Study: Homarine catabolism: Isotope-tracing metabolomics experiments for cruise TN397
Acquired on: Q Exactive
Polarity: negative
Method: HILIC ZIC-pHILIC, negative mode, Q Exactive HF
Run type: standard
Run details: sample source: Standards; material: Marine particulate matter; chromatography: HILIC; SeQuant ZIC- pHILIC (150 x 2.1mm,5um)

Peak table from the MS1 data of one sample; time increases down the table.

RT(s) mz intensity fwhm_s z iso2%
227 149.0712 4.2e4 7 - -
228 185.0455 1.3e5 31 - -
228 251.0983 6.9e4 15 - -
228 227.0926 5.9e4 19 - -
229 96.0445 8.0e4 168 - -
229 123.0303 8.0e4 28 - -
229 159.0305 7.4e4 34 - -
229 129.0912 6.4e4 65 - -
229 141.0007 6.3e4 51 - -
229 197.0830 5.0e4 15 - -
231 250.0948 3.6e5 28 - -
231 242.1048 6.5e4 19 - -
231 135.0192 4.6e4 19 - -
233 96.9688 2.3e5 88 - -
233 147.0557 7.9e4 25 - -
233 131.0435 7.4e4 28 - -
233 119.0479 6.0e4 20 - -
233 224.0942 4.7e4 17 - -
234 97.0648 4.3e4 15 - -
234 135.0434 1.1e5 9 - -
234 189.0891 8.5e4 51 - -
234 108.0324 5.9e4 10 - -
234 110.9747 4.6e4 10 - -
234 207.0885 4.2e4 8 - -
235 80.9157 4.8e5 30 - -
235 78.9178 4.2e5 27 - -
235 141.0549 5.0e4 8 - -
237 61.0094 6.3e4 26 - -
237 197.0831 5.7e4 10 - -
237 221.1548 4.8e4 19 - -
238 146.9652 4.7e4 27 - -
239 171.1384 5.8e4 21 - -
240 68.0243 7.2e4 12 - -
240 110.9570 7.0e4 10 - -
241 117.0190 9.5e4 19 - -
241 116.0343 5.2e4 13 - -
242 148.0702 4.4e4 14 - -
243 241.0844 4.2e4 6 - -
246 239.1401 7.7e4 34 - -
247 61.0040 1.2e5 21 - -
247 107.0605 5.8e4 14 - -
248 129.0548 2.1e5 85 - -
248 112.9846 5.1e4 14 - -
248 128.0093 4.7e4 8 - -
250 61.0174 4.5e5 5 - -
250 61.0269 9.2e4 14 - -
251 149.0461 5.4e5 15 - -
251 202.0733 4.3e5 4 - -
251 160.0622 4.3e5 4 - -
251 84.0193 4.2e5 4 - -
251 189.0778 4.1e5 15 - -
251 179.0570 4.1e5 4 - -
251 119.0241 3.5e5 6 - -
251 216.0891 3.3e5 4 - -
251 198.0783 3.1e5 18 - -
251 160.0510 2.8e5 15 - -
251 149.0270 2.8e5 4 - -
251 213.0892 2.7e5 4 - -
251 94.0400 2.7e5 4 - -
251 161.0462 2.7e5 30 - -
251 74.9927 2.6e5 5 - -
251 201.0779 2.6e5 4 - -
251 200.0939 2.6e5 11 - -
251 165.0776 2.6e5 14 - -
251 146.0352 2.6e5 15 - -
251 126.0663 2.5e5 6 - -
251 174.0780 2.4e5 74 - -
251 151.0618 2.4e5 4 - -
251 178.0616 2.4e5 5 - -
251 173.0463 2.3e5 18 - -
251 188.0938 2.2e5 9 - -
251 215.1049 2.2e5 5 - -
251 139.0505 2.1e5 4 - -
251 191.0935 2.1e5 15 - -
251 112.0507 2.1e5 5 - -
251 152.0459 2.0e5 15 - -
251 137.0460 2.0e5 5 - -
251 204.0888 1.9e5 5 - -
251 185.0829 1.9e5 42 - -
251 149.0826 1.9e5 5 - -
251 140.0457 1.9e5 18 - -
251 218.1048 1.8e5 7 - -
251 193.0728 1.8e5 4 - -
251 108.0324 1.8e5 5 - -
251 137.0236 1.8e5 5 - -
251 166.0617 1.7e5 15 - -
251 188.0575 1.7e5 7 - -
251 127.0504 1.7e5 16 - -
251 201.0891 1.7e5 8 - -
251 122.0714 1.7e5 10 - -
251 141.0662 1.6e5 7 - -
251 178.0730 1.6e5 4 - -
251 95.0604 1.6e5 45 - -
251 158.0717 1.6e5 20 - -
251 199.0734 1.6e5 6 - -
251 223.0738 1.6e5 3 - -
251 179.0934 1.5e5 5 - -
251 152.0822 1.5e5 6 - -
251 154.0615 1.5e5 5 - -
251 230.1047 1.5e5 5 - -
